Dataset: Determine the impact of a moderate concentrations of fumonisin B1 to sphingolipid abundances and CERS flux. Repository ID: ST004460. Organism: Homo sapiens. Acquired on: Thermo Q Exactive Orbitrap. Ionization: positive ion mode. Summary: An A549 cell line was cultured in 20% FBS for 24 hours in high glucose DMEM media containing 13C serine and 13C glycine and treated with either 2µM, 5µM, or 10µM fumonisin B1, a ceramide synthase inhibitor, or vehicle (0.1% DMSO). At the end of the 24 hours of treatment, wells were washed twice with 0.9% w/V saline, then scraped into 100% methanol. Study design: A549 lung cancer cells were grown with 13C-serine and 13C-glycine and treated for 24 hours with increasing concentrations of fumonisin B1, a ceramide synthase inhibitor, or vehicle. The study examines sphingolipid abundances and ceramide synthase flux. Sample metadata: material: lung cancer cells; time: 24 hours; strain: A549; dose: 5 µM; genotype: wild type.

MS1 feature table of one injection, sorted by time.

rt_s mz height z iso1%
631 687.544 4.1e5 1 40
631 1406.815 2.8e5 1 73
631 756.311 2.4e5 - -
632 687.415 2.8e5 - -
632 765.529 2.7e5 - -
632 776.298 1.9e5 - -
632 497.382 1.8e5 - -
632 903.498 1.0e6 1 51
632 811.523 7.6e5 1 45
632 897.489 4.0e5 1 48
632 1740.044 3.3e5 1 92
632 698.512 3.2e5 1 39
632 833.505 2.0e5 - -
632 871.607 1.6e5 - -
633 758.287 1.2e6 1 29
633 717.554 1.1e6 1 46
633 682.460 9.0e5 1 44
633 762.520 3.4e5 - -
633 798.564 2.1e5 - -
633 808.513 1.6e5 - -
633 1622.049 1.6e5 1 97
633 798.279 1.4e5 - -
633 928.592 8.1e5 1 65
633 542.324 3.6e5 1 30
633 864.577 2.2e5 1 83
633 793.324 1.8e5 - -
633 722.534 1.8e5 1 60
633 853.539 1.5e5 - -
634 1181.754 2.6e5 1 60
634 950.574 1.9e5 - -
634 786.521 1.8e5 - -
634 654.450 1.5e5 - -
634 787.523 1.9e6 1 41
634 760.513 6.5e5 1 61
634 750.565 5.2e5 1 44
634 785.505 5.2e5 1 41
634 809.504 4.2e5 1 44
634 784.514 3.7e5 - -
634 782.495 1.8e5 1 66
634 807.486 1.6e5 - -
635 608.465 5.1e5 1 37
635 804.612 2.6e5 1 58
635 769.499 1.5e5 - -
635 796.263 1.4e5 - -
636 774.281 1.2e6 1 36
636 791.308 7.6e5 1 35
636 931.532 5.1e5 1 66
636 776.581 4.9e5 - -
636 872.529 3.8e5 1 57
636 686.182 2.5e5 1 59
636 926.576 1.1e6 1 60
636 872.658 6.0e5 1 56
636 746.250 2.4e5 - -
636 744.234 2.4e5 - -
637 828.565 1.7e6 1 46
637 649.519 1.3e6 1 44
637 681.428 6.5e5 1 50
637 662.442 2.0e5 - -
637 844.586 1.6e5 - -
637 1735.090 2.9e5 1 88
637 661.438 2.8e5 - -
637 564.507 2.7e5 - -
637 777.584 2.6e5 - -
638 1730.132 2.6e5 1 83
638 663.516 2.5e5 - -
638 698.454 2.5e5 1 58
638 1227.758 2.0e5 - -
638 1648.068 2.0e5 - -
638 700.535 1.9e5 - -
638 554.514 1.9e5 - -
638 826.596 1.5e5 - -
638 788.543 1.5e5 - -
638 751.523 1.0e6 - -
638 634.481 1.0e6 1 36
638 1638.086 6.6e5 1 83
638 923.505 5.8e5 1 54
638 690.507 5.6e5 1 34
638 1792.073 5.2e5 1 120
638 1787.119 4.2e5 1 91
638 339.289 3.9e5 - -
638 1770.090 3.4e5 1 81
638 1713.105 2.4e5 - -
638 706.538 2.3e5 - -
638 760.265 2.0e5 - -
638 1815.056 1.9e5 - -
638 626.216 1.9e5 - -
638 399.251 1.8e5 - -
639 775.526 1.2e6 1 49
639 929.513 9.3e5 1 54
639 910.581 6.7e5 1 48
639 837.539 5.5e5 1 46
639 592.321 3.3e5 - -
639 797.508 2.7e5 - -
639 1660.067 2.5e5 1 98
639 834.529 1.8e5 - -
639 945.486 1.7e5 1 69
640 1560.086 2.4e5 1 112
640 824.580 1.9e5 - -
640 852.611 1.7e5 - -
640 752.538 2.3e5 - -
640 772.302 1.8e5 - -
640 393.195 1.5e5 - -
641 563.504 7.4e5 - -
641 714.280 2.7e5 - -
641 732.234 2.3e5 - -
641 832.509 1.8e5 - -
641 931.602 1.6e5 - -
641 776.297 1.9e6 1 31
641 798.279 3.7e5 - -
641 748.513 3.3e5 1 67
641 477.467 2.4e5 - -
641 773.505 1.9e5 - -
642 908.562 5.1e5 1 62
642 884.534 3.6e5 - -
642 1226.809 3.0e5 1 104
642 840.576 2.4e5 - -
642 811.518 1.6e5 - -
642 724.528 1.5e5 - -
642 523.472 2.3e5 - -
643 479.482 1.6e6 1 38
643 780.539 9.4e5 1 56
643 496.509 8.7e5 1 45
643 662.512 5.8e5 - -
643 866.574 4.5e5 1 58
643 567.529 4.1e5 - -
643 716.463 3.0e5 - -
643 1418.050 2.8e5 1 81
643 501.464 2.7e5 - -
643 774.506 2.4e5 1 52
643 718.218 2.3e5 - -
643 774.573 2.1e5 - -
643 724.489 2.0e5 - -
643 1642.115 1.6e5 1 87
643 589.519 1.2e6 - -
643 740.549 1.0e6 1 47
643 1762.175 2.2e5 1 84
643 828.253 2.1e5 - -
643 716.202 1.8e5 - -
643 778.505 1.8e5 - -
643 934.550 1.7e5 - -
644 893.610 5.8e5 1 39
644 462.147 4.4e5 - -
644 445.120 4.2e5 - -
644 1732.282 3.8e5 1 75
644 1617.177 3.8e5 1 59
644 429.089 3.7e5 - -
644 495.527 3.2e5 1 47
644 935.594 2.1e5 1 94
644 788.297 2.1e5 - -
644 704.203 1.9e5 - -
644 833.515 1.8e5 - -
644 531.548 1.8e5 - -
644 1596.197 1.6e5 - -
644 1608.187 1.6e5 - -
644 766.536 1.6e5 - -
644 1740.191 1.5e5 - -
644 1502.068 1.4e5 - -
644 854.647 1.1e6 - -
644 388.355 5.5e5 - -
644 823.298 5.4e5 - -
644 876.629 5.2e5 - -
644 547.509 3.3e5 - -
644 871.531 2.5e5 - -
644 349.346 2.3e5 - -
644 849.549 2.3e5 - -
644 512.531 2.2e5 - -
644 836.636 2.2e5 - -
644 720.198 1.8e5 - -
644 1647.072 1.5e5 - -
644 850.596 1.4e5 - -
645 734.570 2.3e5 - -
645 748.547 1.8e5 - -
645 923.504 1.5e5 - -
645 796.263 6.0e5 1 31
645 590.522 4.2e5 - -
645 728.295 3.2e5 - -
645 605.551 2.1e5 - -
645 788.535 1.7e5 - -
645 587.538 1.7e5 - -
645 797.530 1.5e5 - -
645 690.187 1.4e5 - -
646 791.307 1.9e6 1 27
646 573.522 5.6e5 1 33
646 568.566 5.3e5 1 40
646 933.546 3.3e5 - -
646 914.575 2.2e5 - -
646 642.317 2.0e5 - -
646 845.531 1.5e5 - -
646 880.591 9.9e5 1 54
646 551.503 9.8e5 1 41
646 566.551 4.3e5 1 35
646 531.514 3.6e5 - -
646 811.559 3.0e5 1 41
646 551.540 2.7e5 - -
646 926.667 2.3e5 - -
646 637.519 1.9e5 - -
646 731.306 1.7e5 - -
646 571.506 1.7e5 - -
646 675.591 1.7e5 - -
646 840.650 1.6e5 - -
646 841.579 1.4e5 - -
647 714.279 5.1e5 - -
647 736.528 3.5e5 - -
647 761.504 3.1e5 - -
647 792.574 2.4e5 - -
647 890.575 1.7e6 1 55
647 739.522 1.6e6 1 49
647 895.530 8.5e5 1 47
647 873.549 8.0e5 1 58
647 549.524 7.0e5 1 39
647 695.443 3.8e5 1 61
647 712.469 2.0e5 - -
647 796.585 1.9e5 - -
647 841.555 1.7e5 - -
648 650.512 8.7e5 1 32
648 912.596 8.2e5 1 64
648 681.455 8.2e5 - -
648 739.506 7.6e5 1 47
648 736.512 3.7e5 1 38
648 737.501 3.0e5 1 73
648 825.538 2.1e5 1 66
648 862.580 1.8e5 - -
648 726.551 1.7e5 - -
648 717.404 1.6e5 - -
648 835.520 7.8e5 1 50
648 623.386 6.0e5 1 38
648 858.279 3.0e5 - -
648 711.475 2.5e5 - -
648 787.532 1.8e5 - -
648 671.384 1.8e5 - -
648 912.568 1.7e5 - -
648 1698.079 1.5e5 - -
649 810.528 1.2e6 1 55
649 585.524 4.9e5 1 37
649 790.312 4.9e5 - -
649 845.553 4.4e5 1 65
649 807.558 3.4e5 - -
649 748.571 3.3e5 - -
649 771.527 3.1e5 - -
649 705.571 2.9e5 - -
649 774.528 2.1e5 - -
649 594.342 2.0e5 - -
649 737.532 1.9e5 - -
649 867.535 1.9e5 - -
649 708.554 1.8e5 - -
649 756.290 1.7e5 - -
649 798.530 1.7e5 - -
649 666.428 1.0e6 1 57
649 801.538 9.1e5 1 48
649 664.491 3.5e5 1 52
649 750.504 3.0e5 - -
649 734.509 2.3e5 - -
649 664.468 1.8e5 - -
649 799.520 1.7e5 - -
650 709.609 1.3e6 - -
650 777.538 7.3e5 - -
650 772.301 4.3e5 - -
650 644.389 4.3e5 1 66
650 469.365 3.7e5 1 47
650 750.564 3.2e5 - -
650 1547.157 2.7e5 1 66
650 447.347 2.1e5 - -
650 638.608 2.1e5 - -
650 724.320 1.5e5 - -
650 878.575 1.6e6 1 54
650 668.465 8.7e5 - -
650 1024.678 5.8e5 1 65
650 881.513 4.0e5 1 53
650 593.339 3.9e5 - -
650 757.557 2.3e5 - -
651 627.362 1.4e6 1 59
651 883.531 7.4e5 - -
651 861.550 7.3e5 1 67
651 786.529 4.8e5 - -
651 742.478 3.6e5 - -
651 1696.071 2.6e5 - -
651 794.554 2.3e5 1 67
651 974.268 2.2e5 - -
651 619.566 1.4e5 - -
652 789.538 1.7e6 - -
652 688.528 4.0e5 1 48
652 875.505 2.7e5 - -
652 791.544 2.1e5 - -
652 664.457 1.8e5 - -
652 789.471 1.4e6 1 44
652 639.534 9.3e5 1 54
652 549.488 6.4e5 1 46
652 800.520 3.1e5 - -
652 669.468 2.9e5 - -
652 1691.120 2.4e5 - -
652 658.238 2.3e5 - -
652 1046.660 2.1e5 - -
652 1541.064 2.1e5 - -
652 631.565 1.6e5 - -
653 1602.080 8.8e5 1 93
653 907.610 8.5e5 1 69
653 916.591 7.8e5 1 59
653 961.034 5.3e5 2 95
653 1577.934 4.5e5 1 73
653 1599.917 3.6e5 1 88
653 899.565 3.3e5 1 57
653 579.590 2.6e5 - -
653 1599.068 2.4e5 - -
653 730.255 2.1e5 - -
653 1212.802 4.8e5 1 58
653 888.596 4.5e5 - -
653 730.528 4.4e5 - -
653 1600.070 4.1e5 1 56
653 1594.961 3.7e5 1 82
653 1624.064 3.4e5 - -
653 921.547 2.8e5 - -
653 978.061 2.6e5 - -
653 891.301 2.2e5 - -
653 339.345 1.8e5 - -
654 784.510 1.3e6 1 70
654 789.972 1.2e6 2 52
654 788.296 9.0e5 1 34
654 657.235 7.1e5 - -
654 1469.055 4.0e5 1 90
654 702.434 3.2e5 - -
654 800.461 2.9e5 2 100
654 480.486 2.5e5 - -
654 741.642 2.1e5 - -
654 1542.068 2.0e5 - -
654 426.430 1.7e5 - -
654 1530.069 1.6e6 1 70
654 1527.060 8.6e5 1 107
654 769.549 6.8e5 1 47
654 871.569 5.3e5 1 54
654 809.502 4.9e5 1 41
654 662.475 4.7e5 - -
654 960.533 4.6e5 - -
654 1552.052 3.6e5 1 83
654 803.494 2.8e5 - -
654 805.323 2.7e5 - -
654 605.375 2.4e5 - -
654 1664.092 2.1e5 - -
654 718.529 1.6e5 - -
654 532.466 1.5e5 - -
655 661.438 1.1e6 1 48
655 611.540 5.5e5 1 58
655 756.290 2.4e5 - -
655 1263.830 2.4e5 1 74
655 393.194 1.6e5 - -
655 707.531 1.3e6 1 16
655 736.491 5.0e5 1 29
655 721.585 4.3e5 1 42
655 583.508 3.5e5 - -
655 1408.038 2.7e5 1 81
655 378.212 2.7e5 - -
655 954.607 2.3e5 - -
655 931.852 1.7e5 - -
656 758.286 1.7e6 1 31
656 771.514 1.5e6 1 46
656 749.532 1.3e6 1 53
656 1514.065 7.9e5 1 96
656 798.279 2.7e5 - -
656 774.504 2.6e5 - -
656 1511.054 2.5e5 1 101
656 793.323 2.2e5 - -
656 339.289 1.9e5 - -
656 783.564 1.9e5 - -
656 1549.040 1.8e5 1 96
656 521.456 1.6e5 - -
656 930.607 1.5e6 1 67
656 924.270 1.3e6 1 72
656 858.280 3.3e5 - -
656 1453.048 3.1e5 1 92
656 1536.043 2.9e5 - -
656 1634.070 2.6e5 - -
656 738.505 2.3e5 - -
656 787.489 2.2e5 - -
656 1471.062 2.2e5 - -
656 736.585 2.1e5 - -
657 1628.096 1.1e6 1 104
657 1567.079 3.5e5 1 114
657 907.529 2.6e5 - -
657 1643.118 1.6e5 - -
657 1612.089 1.5e5 - -
657 852.553 1.0e6 1 63
657 1625.076 3.7e5 1 119
657 1645.127 3.3e5 1 70
657 565.519 2.7e5 - -
657 1744.151 2.6e5 - -
657 789.524 2.2e5 - -
658 711.541 8.7e5 1 45
658 676.527 5.0e5 1 45
658 752.580 4.1e5 - -
658 454.108 2.2e5 - -
658 911.565 1.6e6 1 42
658 715.582 1.4e6 1 49
658 814.604 1.0e6 1 42
658 933.546 6.4e5 1 51
658 827.556 4.1e5 - -
658 1772.103 3.8e5 1 103
658 1556.084 2.8e5 - -
658 866.574 2.0e5 - -
659 495.526 4.8e5 1 46
659 1674.082 3.8e5 - -
659 531.547 2.5e5 - -
